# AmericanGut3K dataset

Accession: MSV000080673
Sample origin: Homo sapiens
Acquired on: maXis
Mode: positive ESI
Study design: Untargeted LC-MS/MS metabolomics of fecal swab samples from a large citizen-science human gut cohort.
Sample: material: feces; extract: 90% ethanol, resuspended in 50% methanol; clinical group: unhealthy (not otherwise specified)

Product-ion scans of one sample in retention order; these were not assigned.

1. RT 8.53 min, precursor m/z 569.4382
strong (>30%): 173.1514 115.1109 117.0903 87.0428 81.0320 185.1333 175.1295
medium (5-30%): 214.1531 566.5799 566.4230 116.1158 429.2922 243.1749 567.5027 97.0990 275.1060 311.3148 310.3057 349.2635 344.7418 566.5411 87.0815 145.1260 328.2036 75.0427 567.3825 327.3365 567.4294 231.2113 202.1539 322.7460 299.3095 314.7568 377.2158 524.8881

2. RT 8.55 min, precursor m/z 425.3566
strong (>30%): 425.3603
medium (5-30%): 290.1898 98.9814 386.3113 407.2460 121.0970 122.1027 224.1179 186.9512 385.1887 407.3560 124.0719 220.8706 257.1435 162.9149 405.3495 117.0884 224.0507 381.1667 405.3124
weak (<5%): 409.3689 271.2197 423.3704

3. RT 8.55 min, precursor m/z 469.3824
strong (>30%): 469.3873
medium (5-30%): 467.5336 467.3313 466.5312 98.9843
weak (<5%): 467.2834 137.1318 349.2022 87.0419 394.2598 151.0951 466.9560 85.0611 352.7917 393.2577 400.2697 302.8225 217.1534 407.2406 405.3170

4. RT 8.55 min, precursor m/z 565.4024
strong (>30%): 565.4072 282.2794 86.0587 144.1006 310.3089 117.0905 115.1123
medium (5-30%): 311.2890 563.3865 211.1481 220.1556 283.2794 328.3369 231.2031 548.4641 233.1324 221.1283 133.0858 247.1914 157.1204 380.7786 391.2714 284.2599 111.1137 340.3397 369.2493 390.8513 300.2954 312.2981 118.0791 489.1679 101.0958 175.1303 302.2014 545.5030 215.9937

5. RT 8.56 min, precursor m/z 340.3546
strong (>30%): 340.3561
medium (5-30%): 338.3394
weak (<5%): 241.2756 88.0783 303.2923 212.2232 160.1277 109.0989 204.0505 83.0853 84.0893 87.0407 128.1271 225.0441 321.3079 95.0836 100.0741 262.2576 283.2582 284.2938 156.1336 269.2682

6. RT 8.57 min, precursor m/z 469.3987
strong (>30%): 467.5401 466.5312
medium (5-30%): 467.3267 466.5007 189.8732 467.5038 155.0009 451.1074 277.1445 316.2223 422.3507

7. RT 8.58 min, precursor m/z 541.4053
strong (>30%): 541.4053
medium (5-30%): 256.2567 538.8831 87.0434 283.2636 538.5402 117.0923 285.0068 538.5896 320.2418 520.5190 228.1485 538.3702 88.0461 253.2697 538.3295 539.4770 539.6003 539.3864 205.1590 83.0814 209.1080 280.2614 284.2815 326.7540 311.2970 219.0995 309.2791 240.8817 280.2929 267.2603 235.2061 283.1698 199.1340 233.1660 297.2636

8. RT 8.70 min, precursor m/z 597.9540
strong (>30%): 117.0903 115.1105 173.1529 339.3264 214.1529 185.1303 340.3251 99.0797 175.1291 81.0309 272.7015
medium (5-30%): 594.4957 311.2896 231.1991 203.1639 133.0813 594.5978 417.3654 291.2143 327.7590 347.2769 115.0751 485.3733 87.0402 329.2621 577.4624 233.1829 562.9363 319.1881 429.2724 212.1825 269.7165 173.1165 290.2261 387.2993 203.1263

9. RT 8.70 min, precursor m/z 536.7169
strong (>30%): 282.2816 175.1319 186.1233 339.3217 117.0874
medium (5-30%): 99.0801 81.0308 215.1430 534.5688 340.3320 234.1742 204.1562 299.3080 87.0433 157.1038 266.2727 272.2018 100.0839 281.2943 146.1113 339.2376 389.3153 534.8950 283.2757 341.3332 357.3526 133.0723 166.1257 194.9984 177.1311 198.9125 310.3061 416.2803 133.0858 355.1714 490.5062

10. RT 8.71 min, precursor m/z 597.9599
strong (>30%): 115.1107 81.0301 173.1531 185.1332 117.0918 339.3254 174.1543
medium (5-30%): 594.5959 214.1536 233.1694 175.1326 99.0797 243.1769 118.0917 243.1498 289.2352 115.0724 231.1848 117.9459 545.3658 596.3885 485.3408 269.7136 369.2613 577.4637 157.1194 594.4858 347.2748 595.4859 340.3334 578.4805 116.1208 241.1998 87.0424 270.2001 273.1604

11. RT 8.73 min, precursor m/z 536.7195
strong (>30%): 117.0894 282.2773 175.1313 339.3233
medium (5-30%): 186.1211 177.1198 87.0465 157.1047 283.2787 281.2912 244.1600 204.1526 157.1171 340.3236 331.2130 299.2925 235.1735 173.1622 533.5374 90.0617 146.1140 113.0563 475.2942 476.5107 79.0666 89.0578 313.1855 371.0973 184.9341 247.1379 256.2595 511.1918 81.0311 95.0843 527.2294 254.2480

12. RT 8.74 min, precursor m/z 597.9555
strong (>30%): 173.1547 115.1103 214.1519
medium (5-30%): 87.0420 427.2996 117.0922 117.0566 185.1311 311.3151 231.1961 311.2928 175.1342 115.0736 310.3114 596.4006 232.2043 211.1462 81.0295 95.0499 240.7495 110.1406 133.0811 301.2221 594.4833 339.3286 369.2562 85.0614 212.1428 545.3679 233.1548 314.2091 442.7866 503.3783 272.2030 319.0100 416.2919

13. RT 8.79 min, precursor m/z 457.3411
strong (>30%): 457.3457
medium (5-30%): 85.0988 413.9008 349.1812 171.0157 354.2766 432.2896 436.4137 98.9847 185.1432 411.1872 455.2929 173.0428 144.0736 436.3622

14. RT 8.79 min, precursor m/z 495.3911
strong (>30%): 98.9827 267.1709
medium (5-30%): 435.3587 457.3427
weak (<5%): 85.0984 268.1749

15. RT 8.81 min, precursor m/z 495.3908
strong (>30%): 98.9827
medium (5-30%): 267.1716 435.3638 116.9936 436.3629 457.3445
weak (<5%): 493.5511 283.1852 474.3584

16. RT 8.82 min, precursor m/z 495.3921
strong (>30%): 98.9826
medium (5-30%): 435.3627 267.1653 436.3647 268.1752 457.3476 116.9951
weak (<5%): 459.2394

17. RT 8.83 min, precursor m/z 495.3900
strong (>30%): 98.9841 435.3589
medium (5-30%): 267.1712 436.3669 457.3449 268.1746
weak (<5%): 100.9915

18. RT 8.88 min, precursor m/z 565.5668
strong (>30%): 282.2761 565.5698 310.3086
medium (5-30%): 327.3385 309.3237 311.3146 281.2934 117.0905 299.3029 166.1013 283.2821 563.3710 187.1241 351.2394 186.1198 246.1741 562.3129 132.0961 137.1336 88.0465 182.1517 328.3418 563.2823 563.4246 130.0643 185.1470 244.1612 331.2452 563.5456 285.2264 368.3175

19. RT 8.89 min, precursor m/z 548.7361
strong (>30%): 117.0895 175.1319
medium (5-30%): 233.1729 99.0792 146.1128 101.0940 509.5727 147.1055 180.9000 204.1557 291.2247 297.2195 166.1226 466.3521 494.0146 543.3997 115.0670 137.1121 269.2249 483.3810 545.8784 146.0986 199.1468 531.4730 176.1320 230.0742 98.9877 222.1350 487.3670
weak (<5%): 131.0724 141.1002 411.2201 117.0642 118.0928 125.1339 296.2613

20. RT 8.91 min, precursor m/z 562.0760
strong (>30%): 310.3115 282.2780 124.0854 559.3813 117.0895
medium (5-30%): 299.3037 327.3339 311.3113 281.2928 560.3811 125.0873 282.0642 309.3233 135.1189 283.2826 515.3281 560.5182 223.0667 310.1703 137.1094 79.0508 339.3279 175.1298 215.1438 245.0993 101.0930 328.3416 423.2790 324.2217 380.7508 468.3177 547.5860 81.0400 489.2472 554.3597 87.0439

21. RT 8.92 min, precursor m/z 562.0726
strong (>30%): 310.3103 282.2787
medium (5-30%): 281.2911 559.3719 117.0890 124.0851 299.3105 309.3272 283.2813 327.3366 215.1441 311.3139 244.1643 560.3832 310.2621 125.0945 175.1259 516.3236 166.0590 302.2900
weak (<5%): 81.0201 560.5464 221.1366 559.5081 176.1278 147.1144

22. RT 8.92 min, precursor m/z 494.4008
strong (>30%): 98.9825
medium (5-30%): 435.3581 267.1667 187.0415
weak (<5%): 268.1768

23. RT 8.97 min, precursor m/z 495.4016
strong (>30%): 98.9835
medium (5-30%): 267.1690 435.3584 457.3337 436.3670
weak (<5%): 493.5486 100.9875

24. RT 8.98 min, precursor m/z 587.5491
strong (>30%): 587.5536
medium (5-30%): 585.0563 101.0590 585.4554 531.2567 585.2836 352.2531 322.7120 233.1578 558.0078 229.9196 585.3959 173.1590 160.1060 97.0992 117.0935 305.2428 218.1059 422.1306 425.2525 442.3404 323.2291 405.3091 584.5716 106.0722 80.9459 137.1336 215.1285 277.1948 584.8841 124.0038 224.1453 584.3055 475.9912 314.2556 471.3369

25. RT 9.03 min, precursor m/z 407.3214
strong (>30%): 98.9828 405.1742
medium (5-30%): 405.2980 141.1575 195.1278 349.3096 206.1064 109.0965 163.1464 332.1411 303.2398 89.0587 239.1795 122.0571 123.1156 240.8846
weak (<5%): 404.3995

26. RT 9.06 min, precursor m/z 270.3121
strong (>30%): 270.3130
medium (5-30%): 83.0524 233.2259 179.0690 251.2004 139.0716 123.1167 127.1502 230.2543 253.1383

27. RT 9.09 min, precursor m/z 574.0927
strong (>30%): 117.0903 175.1302
medium (5-30%): 215.1384 233.1765 118.0919 186.1184 447.3067 176.1356 262.2020 81.0302 255.1545 572.0204 81.0142 293.7198 204.1553 487.3261 137.1076 158.1306 322.2426 356.1805 119.0774 389.2477 413.1681 572.4406 101.0936 369.3099 408.3056 564.9047
weak (<5%): 115.0972 271.2101 274.2104 302.7089 303.9526 99.0772 231.1521 571.9130

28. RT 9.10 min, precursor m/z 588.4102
strong (>30%): 585.4467 117.0878 175.1281 87.0415 186.1327 174.1451 81.0312 170.8957 244.1617 400.7739 586.4678 83.0846 544.3448 101.0605 281.0508 355.1913 344.8966 121.0961 586.0316 553.8489 585.8525 243.1559 286.8349 475.1866 299.3042 157.1028 586.3795 77.0588 238.1384 393.9689 554.3497
medium (5-30%): 255.1512 333.1919 586.0748 90.9765

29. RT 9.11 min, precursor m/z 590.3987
strong (>30%): 587.5441 588.5486
medium (5-30%): 590.4015 175.1327 267.1742 117.0884 81.0290 244.1651 248.1641 310.3057 588.4053 588.8869 331.2901 215.1420 115.0771 419.1228 256.0911 587.4165 284.2891 421.7331
weak (<5%): 87.0413 86.0579 218.1546 479.1849 205.1558 409.2610 457.0031 99.0780 468.6993 204.1362 175.1077

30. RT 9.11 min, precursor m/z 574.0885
strong (>30%): 117.0884 175.1322
medium (5-30%): 233.1707 186.1287 291.2145 118.0936 273.1861 371.2437 81.0307 203.1245 215.1468 572.0334 195.9438 482.3578 82.0338 313.2056 99.0819 108.0825 291.7226 408.3009 427.7797 78.0631 343.3369 115.0711 282.2802 166.1292 309.2289 420.2552 501.3040 221.8247 360.2478 267.9413 302.2094 429.2221 505.3170 249.1113

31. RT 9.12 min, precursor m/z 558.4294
strong (>30%): 124.0858
medium (5-30%): 556.3521 117.0937 556.5652 513.3486 539.3574 225.0214 90.0484 169.1924 284.2709 555.4189 135.1135 191.1780 541.2742 125.0934 159.0882 452.7966 514.3702 431.3314 391.1894
weak (<5%): 217.0840 101.0565 353.0534 503.3383 336.8045 429.2825

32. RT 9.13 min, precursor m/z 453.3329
strong (>30%): 187.0369 453.3314 98.9838
medium (5-30%): 188.0414 368.0581 83.0825 433.4015 87.0443 323.1627 151.1461 282.8456 289.1482 270.1708 393.3151 284.8112 382.3709 111.1185 284.7840 290.0956

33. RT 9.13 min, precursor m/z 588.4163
strong (>30%): 175.1311 585.4272 385.0852 585.4650 121.1014 117.0886 558.0264 101.0962 233.1711 496.8218 586.0561 178.1083 302.2112 512.0519 81.0314 281.9345 586.5071 80.9462 270.9850 419.1046 499.2684 546.0416 586.3962 139.0742 186.1282 268.1775 311.2840 389.2647 586.6069 118.0928 177.1091 492.8535 525.8585 228.2019

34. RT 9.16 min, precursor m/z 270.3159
strong (>30%): 270.3125
medium (5-30%): 85.1018 104.0617 100.9942 267.9191

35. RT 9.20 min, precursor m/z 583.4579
strong (>30%): 583.4549
medium (5-30%): 115.0771 283.2828 580.5601 87.0435 581.4349 117.0962 517.2710 151.1225 241.1326 371.2573 581.3093 150.0830 133.0817 109.0975 198.9071 292.9697 580.3587 283.2538 563.3491 81.0274 282.2826 285.3044 495.8214 179.0847 205.1190 241.0497 258.1768 267.1602 579.5346 175.1364 531.2512 581.4929 308.2891 389.2552

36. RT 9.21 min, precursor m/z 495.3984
strong (>30%): 98.9831
medium (5-30%): 187.0348 453.3316 267.1691 435.3562 159.0899 457.3467 436.3651 160.0771 116.9966
weak (<5%): 205.0411 87.0437

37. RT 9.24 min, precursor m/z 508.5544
strong (>30%): 256.2578 465.3846 81.0342 131.0616 506.5429 257.2656 506.3433 142.0610 467.2154 326.3405 478.4451 506.5945 284.2895 505.3440 503.7693 281.1832 451.1071 388.0700 506.1149 239.8792
medium (5-30%): 506.3097 299.2903 311.1590 505.2935 236.2342 494.3797 357.1867 360.0000 505.4519 506.4796

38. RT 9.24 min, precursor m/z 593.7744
strong (>30%): 117.0884 175.1320 310.3083 233.1774 115.0742 311.2939
medium (5-30%): 244.1684 273.1849 87.0418 215.1411 81.0293 291.2160 283.2620 186.1234 312.2976 302.2063 101.0558 176.1320 590.3855 161.1076 201.8072 407.2986 327.3395 185.1108 157.1220 429.2795 591.3979 166.1340 216.1523 227.1751 490.1053 245.1640 348.2692 221.1587 366.2702 377.3547

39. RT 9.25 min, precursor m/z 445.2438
strong (>30%): 443.3342
medium (5-30%): 226.1233 399.2343 427.0118 205.1035 429.3272 425.3112 427.3450 153.1210 261.1754 384.2025 443.2382 89.0574 152.0731 153.0893 174.0703 236.0582 297.2582 165.0860 383.2666 189.1597 443.4426

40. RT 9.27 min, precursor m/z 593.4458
strong (>30%): 117.0896 175.1321 186.1237
medium (5-30%): 233.1772 310.3153 311.2991 273.1885 87.0420 118.0925 302.2090 99.0797 327.3374 204.1551 320.2360 590.4266 215.1470 331.2142 166.1267 232.1249 157.1048 244.1636 349.2513 264.2701 115.0761 242.1912 85.1029 108.0844 340.1496 272.2027 252.1892 591.3688 137.1084 245.1692 310.2871 590.3779 195.8030
